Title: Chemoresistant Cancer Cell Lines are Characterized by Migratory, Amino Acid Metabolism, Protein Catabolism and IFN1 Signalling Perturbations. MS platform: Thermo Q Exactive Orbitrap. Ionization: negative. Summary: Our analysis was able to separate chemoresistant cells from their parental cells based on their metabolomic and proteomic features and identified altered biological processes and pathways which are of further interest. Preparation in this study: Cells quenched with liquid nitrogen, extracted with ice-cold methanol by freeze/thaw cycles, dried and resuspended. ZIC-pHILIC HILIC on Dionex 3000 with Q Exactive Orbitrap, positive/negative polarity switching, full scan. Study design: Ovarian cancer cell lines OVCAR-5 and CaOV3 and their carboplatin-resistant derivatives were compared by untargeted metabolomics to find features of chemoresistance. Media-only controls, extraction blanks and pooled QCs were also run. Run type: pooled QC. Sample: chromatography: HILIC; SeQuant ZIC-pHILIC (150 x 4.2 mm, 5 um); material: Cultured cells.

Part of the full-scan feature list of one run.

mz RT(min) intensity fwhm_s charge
763.5584 3.44 1.4e6 24 -
213.1855 3.45 2.8e6 10 -
236.6100 3.45 1.7e6 8 -
557.4780 3.45 9.9e5 14 -
576.1218 3.45 7.2e5 5 -
226.1635 3.45 6.5e5 8 -
271.2270 3.47 2.8e6 21 -
244.1371 3.47 1.6e6 13 -
572.1252 3.47 1.0e6 8 -
383.2801 3.47 9.8e5 5 -
373.2947 3.47 8.8e5 13 -
376.3134 3.47 7.2e5 27 -
255.2845 3.48 1.9e6 10 -
221.1543 3.48 1.1e6 14 -
376.2506 3.48 1.0e6 28 -
227.2129 3.48 1.0e6 5 -
92.0673 3.48 9.4e5 27 -
357.7840 3.50 2.2e6 14 -
485.1912 3.50 1.4e6 12 -
522.2827 3.50 9.7e5 16 -
96.3247 3.50 7.8e5 11 -
313.2379 3.50 6.5e5 5 -
483.1935 3.51 2.0e6 14 -
284.2504 3.51 1.0e6 8 -
743.5418 3.51 8.5e5 11 -
261.0486 3.51 8.5e5 13 -
184.1333 3.53 8.8e5 6 -
794.5486 3.53 8.3e5 17 -
337.3300 3.53 7.1e5 24 -
112.9853 3.53 6.3e5 29 -
371.9670 3.54 2.7e6 10 -
369.9691 3.54 2.0e6 9 -
345.2634 3.54 1.4e6 15 -
269.1389 3.54 1.1e6 10 -
237.1243 3.54 5.5e5 14 -
205.1592 3.56 2.4e6 33 -
460.9000 3.56 1.5e6 8 -
272.0715 3.56 1.4e6 8 -
490.5951 3.56 1.2e6 13 -
263.0708 3.56 1.0e6 5 -
183.1217 3.57 3.6e6 10 -
597.3035 3.57 2.6e6 22 -
241.1805 3.57 1.8e6 12 -
283.2890 3.57 1.4e6 21 -
373.9650 3.57 1.3e6 10 -
494.5912 3.57 1.2e6 14 -
742.5381 3.57 1.1e6 16 -
766.5272 3.57 1.1e6 14 -
355.2845 3.57 5.9e5 11 -
667.5315 3.59 2.0e6 21 -
367.0636 3.59 1.4e6 12 -
243.1963 3.59 1.1e6 14 -
96.9695 3.59 9.8e5 34 -
500.2772 3.59 9.1e5 26 -
458.9021 3.59 8.0e5 7 -
287.7968 3.59 7.7e5 29 -
169.0980 3.59 6.8e5 14 -
287.1392 3.60 8.8e5 11 -
463.0150 3.60 7.9e5 11 -
465.0127 3.60 7.5e5 6 -
203.8438 3.60 7.3e5 9 -
329.2367 3.60 6.8e5 18 -
464.3137 3.60 6.6e5 22 -
791.5277 3.60 6.0e5 22 -
329.1900 3.62 1.1e6 9 -
685.5427 3.62 9.8e5 31 -
211.1335 3.62 9.7e5 9 -
371.2782 3.62 7.3e5 11 -
741.6053 3.62 6.5e5 13 -
181.1231 3.63 2.6e6 9 -
488.3547 3.63 4.6e5 7 -
253.1440 3.65 1.7e6 9 -
255.1876 3.65 1.5e6 14 -
283.3059 3.65 1.1e6 16 -
283.2122 3.65 9.6e5 16 -
198.8645 3.65 8.1e5 18 -
436.2801 3.65 6.6e5 7 -
390.6989 3.66 4.5e5 5 -
695.5629 3.68 3.4e6 31 1
498.2886 3.68 2.0e6 14 1
169.1229 3.68 1.7e6 11 -
478.2928 3.68 1.4e6 27 -
713.5742 3.68 1.3e6 27 -
694.5658 3.68 1.2e6 30 -
398.3258 3.68 7.6e5 23 -
319.7594 3.68 7.3e5 7 -
778.5581 3.68 6.7e5 17 -
337.2374 3.68 5.9e5 12 -
230.8268 3.68 4.5e5 18 -
723.5942 3.69 2.2e6 31 1
582.3395 3.69 1.8e6 31 -
240.9128 3.69 7.6e5 9 -
286.2727 3.69 6.5e5 14 -
455.1988 3.69 6.3e5 11 -
722.5958 3.71 6.3e5 10 -
209.0943 3.71 5.8e5 7 -
845.5730 3.71 4.5e5 10 -
215.1648 3.72 1.3e6 16 -
187.1336 3.72 6.8e5 11 -
714.5750 3.72 5.9e5 17 -
316.2936 3.72 5.8e5 21 -
179.0711 3.72 4.7e5 6 -
487.3460 3.74 1.0e6 30 -
155.1074 3.75 7.1e5 10 -
427.1673 3.75 4.5e5 7 -
200.1414 3.77 2.2e6 8 2
217.0520 3.77 1.6e6 8 -
343.3207 3.77 5.8e5 13 -
359.3059 3.77 5.4e5 18 -
249.0318 3.78 1.1e6 8 -
307.7612 3.78 4.1e5 9 -
584.3552 3.80 1.2e6 25 -
94.9804 3.81 8.7e5 31 -
583.3430 3.81 6.7e5 18 -
806.5903 3.81 5.9e5 18 -
202.0903 3.81 5.1e5 5 -
691.3986 3.83 2.8e6 12 1
561.5614 3.83 1.0e6 23 -
452.3315 3.83 8.9e5 34 -
486.3426 3.85 3.1e6 31 -
663.3669 3.85 1.6e6 8 -
563.5595 3.85 1.1e6 23 -
365.7309 3.85 7.7e5 24 -
374.2618 3.85 6.0e5 8 -
765.5136 3.85 4.2e5 9 -
610.8505 3.85 3.8e5 6 -
556.3242 3.86 2.5e6 23 -
729.1098 3.86 1.6e6 9 1
434.9836 3.86 1.1e6 14 -
519.9211 3.86 1.0e6 10 -
785.4259 3.86 9.0e5 11 -
226.1636 3.86 8.3e5 26 -
165.0404 3.86 7.9e5 9 -
708.3430 3.86 6.2e5 5 -
523.9170 3.86 5.6e5 10 -
229.7908 3.86 5.6e5 15 -
390.7252 3.86 4.7e5 6 -
667.1888 3.88 2.3e6 7 1
521.9190 3.88 1.3e6 9 -
283.8004 3.88 1.1e6 33 -
470.6309 3.88 1.1e6 20 -
117.0343 3.88 7.0e5 11 -
417.0721 3.88 5.5e5 9 -
452.2778 3.88 5.4e5 10 -
472.6292 3.89 2.4e6 18 -
413.0231 3.89 1.9e6 11 -
415.0215 3.89 1.0e6 12 -
565.5583 3.89 8.7e5 19 -
333.1443 3.89 8.2e5 6 -
731.1098 3.91 9.8e5 8 -
374.7318 3.91 7.5e5 17 -
371.2185 3.91 6.6e5 19 -
387.6929 3.92 2.3e6 23 -
460.3266 3.92 1.8e6 26 1
786.4299 3.92 4.7e5 11 -
301.7670 3.94 1.8e6 23 -
127.8970 3.94 1.4e6 16 -
407.6558 3.94 1.1e6 11 -
218.8279 3.94 7.9e5 4 -
116.9342 3.94 6.7e5 25 -
118.8967 3.95 1.8e6 29 -
515.3269 3.95 1.6e6 14 -
189.8643 3.95 1.2e6 38 -
256.2502 3.95 6.8e5 5 -
557.3278 3.95 6.3e5 21 -
318.7231 3.97 1.5e6 20 -
236.7587 3.97 1.0e6 14 -
448.3059 4.00 2.1e6 9 -
242.1753 4.01 2.6e6 5 -
230.7660 4.03 2.7e6 16 -
539.4116 4.04 3.6e6 8 -
482.9067 4.06 2.7e6 8 -
429.3025 4.09 3.2e6 15 -
614.4510 4.10 3.2e6 17 -
265.0696 4.10 3.1e6 19 -
92.0674 4.10 2.3e6 18 -
202.5969 4.12 3.2e6 11 -
223.1306 4.12 2.9e6 14 -
155.1432 4.12 2.4e6 15 -
299.0473 4.13 3.3e6 18 -
390.9813 4.15 3.2e6 19 -
352.0033 4.15 2.7e6 24 -
569.8414 4.15 2.5e6 23 -
560.4613 4.16 3.4e6 14 -
301.0449 4.16 2.6e6 12 -
792.5370 4.21 3.0e6 20 -
129.0918 4.22 2.5e6 14 -
143.1076 4.22 1.9e6 12 -
187.0067 4.22 1.9e6 8 -
373.2580 4.22 1.4e6 15 -
567.4430 4.24 2.8e6 27 -
482.9061 4.24 1.6e6 6 -
289.1017 4.24 1.3e6 15 -
201.2274 4.25 2.8e6 4 -
118.8970 4.25 2.2e6 15 -
486.3431 4.25 1.8e6 12 -
821.5726 4.27 1.8e6 44 -
201.1963 4.28 3.1e6 7 -
285.2704 4.28 1.9e6 17 -
539.4112 4.30 3.4e6 16 -
540.4138 4.30 2.1e6 7 -
494.5913 4.30 1.1e6 12 -
220.1788 4.31 1.4e6 9 -
265.1468 4.31 1.1e6 8 -
399.6647 4.33 3.2e6 13 -
156.0664 4.33 2.2e6 9 -
358.3033 4.33 1.6e6 10 -
819.5579 4.33 1.2e6 13 -
556.3237 4.33 1.1e6 7 -
257.2045 4.33 1.1e6 8 -
276.7989 4.34 2.9e6 14 -
236.7590 4.34 2.1e6 13 -
739.4952 4.34 1.4e6 8 1
209.8269 4.36 2.0e6 13 -
274.8008 4.36 1.9e6 16 -
515.3273 4.37 2.0e6 16 -
231.1231 4.37 1.7e6 7 -
806.5905 4.37 9.1e5 5 -
818.5527 4.39 2.0e6 21 -
563.5595 4.39 1.3e6 6 -
568.4455 4.39 6.5e5 7 -
216.7951 4.39 5.8e5 5 -
253.5566 4.39 5.5e5 5 -
478.6234 4.40 9.0e5 6 -
508.1201 4.40 7.0e5 6 -
248.0793 4.40 6.2e5 6 -
96.9354 4.42 3.4e6 24 -
472.6290 4.42 3.3e6 11 -
387.6931 4.42 2.8e6 16 -
476.6261 4.42 2.1e6 11 -
214.7972 4.42 1.5e6 7 -
452.3311 4.42 1.3e6 10 -
159.8863 4.42 9.8e5 7 -
138.8597 4.42 9.4e5 8 -
255.1132 4.42 5.3e5 5 -
206.8355 4.42 4.9e5 5 -
742.5396 4.42 3.8e5 9 -
404.8186 4.43 1.6e6 5 -
470.6313 4.43 1.3e6 7 -
189.8645 4.43 1.2e6 11 -
565.5582 4.43 1.2e6 6 -
561.5619 4.43 8.6e5 7 -
389.6904 4.43 7.7e5 5 -
336.3263 4.43 7.5e5 9 -
587.1995 4.43 5.5e5 6 -
317.8838 4.45 3.4e6 5 -
406.8166 4.45 3.0e6 4 -
315.8864 4.45 2.8e6 5 -
408.8139 4.45 2.2e6 4 -
464.3011 4.45 1.9e6 6 -
847.5885 4.45 1.9e6 26 1
497.7472 4.45 1.3e6 4 -
297.9194 4.45 1.0e6 4 -
189.1128 4.45 8.7e5 4 -
585.2027 4.45 7.2e5 5 -
182.0454 4.46 2.5e6 5 -
305.7627 4.46 2.3e6 15 -
174.0591 4.46 1.8e6 5 -
372.1560 4.46 1.7e6 7 -
231.5888 4.46 1.6e6 5 -
323.1066 4.46 1.4e6 5 -
149.0606 4.46 1.2e6 4 -
217.9879 4.46 9.5e5 4 -
238.1078 4.46 9.2e5 8 -
101.0605 4.46 9.0e5 5 -
157.0866 4.46 8.4e5 5 -
178.0869 4.46 8.0e5 6 -
185.0812 4.46 6.0e5 5 -
597.3858 4.48 3.0e6 4 -
258.5113 4.48 2.9e6 5 -
579.9506 4.48 1.8e6 14 1
292.8009 4.48 1.7e6 6 -
302.1429 4.48 1.7e6 3 -
257.1754 4.48 1.7e6 4 -
302.9774 4.48 1.6e6 5 -
171.0660 4.48 1.4e6 3 -
364.9918 4.48 1.3e6 3 -
301.9786 4.48 1.2e6 5 -
142.0506 4.48 1.2e6 3 -
174.0225 4.48 1.2e6 4 -
206.0816 4.48 1.1e6 4 -
145.0867 4.48 1.1e6 4 -
184.0976 4.48 1.1e6 3 -
604.9642 4.48 1.0e6 8 -
233.1026 4.48 9.8e5 4 -
464.1848 4.48 9.0e5 4 -
229.1340 4.48 7.2e5 5 -
187.0971 4.48 5.8e5 4 -
172.0976 4.48 5.7e5 4 -
157.0503 4.48 4.0e5 15 -
518.0265 4.49 3.5e6 7 1
116.9342 4.49 3.1e6 7 -
254.6974 4.49 2.6e6 4 3
515.0238 4.49 2.6e6 8 -
189.5422 4.49 2.3e6 4 -
517.0261 4.49 2.1e6 7 -
294.7990 4.49 1.9e6 7 -
158.0820 4.49 1.9e6 5 -
357.0609 4.49 1.7e6 4 -
271.0177 4.49 1.6e6 4 -
1096.9876 4.49 1.3e6 8 -
129.0393 4.49 1.3e6 8 -
131.0709 4.49 1.1e6 5 -
576.9455 4.49 1.1e6 16 -
547.9910 4.49 1.1e6 8 -
207.8647 4.49 7.6e5 6 -
547.4885 4.49 7.4e5 6 -
606.9613 4.49 7.1e5 7 -
255.0624 4.49 6.5e5 5 -
365.6582 4.49 5.7e5 6 -
543.0423 4.49 5.5e5 4 -
342.1453 4.49 4.2e5 5 -
531.9473 4.49 3.9e5 8 -
514.6720 4.51 1.1e6 4 -
344.0347 4.51 7.2e5 5 -
1030.3514 4.51 4.8e5 4 -
220.0644 4.52 1.9e6 7 -
328.1511 4.52 7.8e5 7 -
298.1551 4.52 6.0e5 6 -
844.5687 4.52 5.1e5 21 -
285.7989 4.54 2.7e6 12 -
301.7668 4.54 2.0e6 13 -
283.8007 4.54 2.0e6 13 -
287.7970 4.54 1.4e6 11 -
198.8645 4.54 1.3e6 13 -
374.7314 4.54 1.0e6 11 -
376.7291 4.54 7.4e5 13 -
218.8278 4.54 6.8e5 15 -
483.6276 4.54 4.8e5 10 -
288.1557 4.54 4.6e5 7 -
303.7647 4.55 3.2e6 14 -
578.9463 4.55 1.3e6 14 -
392.6970 4.55 1.2e6 8 -
394.6953 4.55 8.9e5 9 -
548.4903 4.55 7.2e5 9 2
581.9488 4.55 5.4e5 14 -
390.6988 4.57 5.8e5 14 -
288.4729 4.57 5.2e5 12 -
481.6295 4.58 4.5e5 12 -
396.6935 4.58 4.2e5 11 -
307.7608 4.60 4.7e5 13 -
479.1956 4.63 2.1e6 14 1
188.0924 4.63 1.9e6 10 1
561.5614 4.63 7.5e5 8 -
494.5912 4.63 5.9e5 12 -
185.6069 4.69 5.8e5 14 -
289.9497 4.69 5.5e5 10 -
469.1162 4.71 6.0e5 12 1
228.1262 4.72 9.1e5 12 -
185.1053 4.74 2.5e6 28 -
178.0505 4.75 2.5e6 16 -
433.1393 4.75 2.2e6 21 1
351.1013 4.75 1.3e6 12 1
675.3879 4.75 7.8e5 25 -
614.3913 4.75 6.9e5 20 -
138.8598 4.75 6.6e5 20 -
287.9523 4.75 6.2e5 14 -
96.9353 4.78 3.5e6 10 -
166.0539 4.81 3.4e6 146 -
613.3877 4.81 1.5e6 21 -
676.3910 4.81 3.8e5 20 -
98.9335 4.83 1.9e6 13 -
172.0612 4.87 8.4e5 15 -
432.9867 4.87 5.4e5 26 -
218.5629 4.90 4.1e5 15 -
144.9751 4.95 4.2e5 97 -
201.1687 4.95 3.8e5 11 -
216.7950 4.99 2.4e6 47 -
161.8842 4.99 1.5e6 111 -
100.9853 4.99 6.4e5 53 -
330.6618 4.99 5.8e5 23 -
430.9887 4.99 5.7e5 27 -
163.8817 4.99 4.3e5 22 -
172.9910 5.01 3.3e6 60 -
227.7930 5.01 3.3e6 55 -
212.7998 5.01 2.5e6 131 -
118.8970 5.01 2.4e6 135 -
98.9335 5.01 2.4e6 17 -
189.8643 5.01 1.9e6 85 -
130.0870 5.01 1.5e6 96 -
303.7300 5.01 7.0e5 83 -
323.6936 5.01 4.9e5 44 -
321.6962 5.01 4.8e5 21 -
159.8864 5.02 1.9e6 117 -
194.8337 5.02 5.8e5 33 -
141.9204 5.04 5.4e5 38 -
205.8518 5.05 5.9e5 84 -
203.8536 5.05 4.5e5 85 -
205.7981 5.05 3.8e5 9 -
201.1686 5.05 3.8e5 4 -
293.7700 5.07 9.8e5 45 -
205.8677 5.07 4.9e5 12 -
461.7132 5.14 6.3e5 56 -
196.8316 5.16 6.3e5 42 -
370.7822 5.20 1.8e6 71 -
122.8980 5.22 8.8e5 56 -
174.9856 5.24 1.7e6 67 -
205.8161 5.25 4.0e5 48 -
283.8482 5.27 2.9e6 68 -
372.7805 5.27 2.3e6 71 -
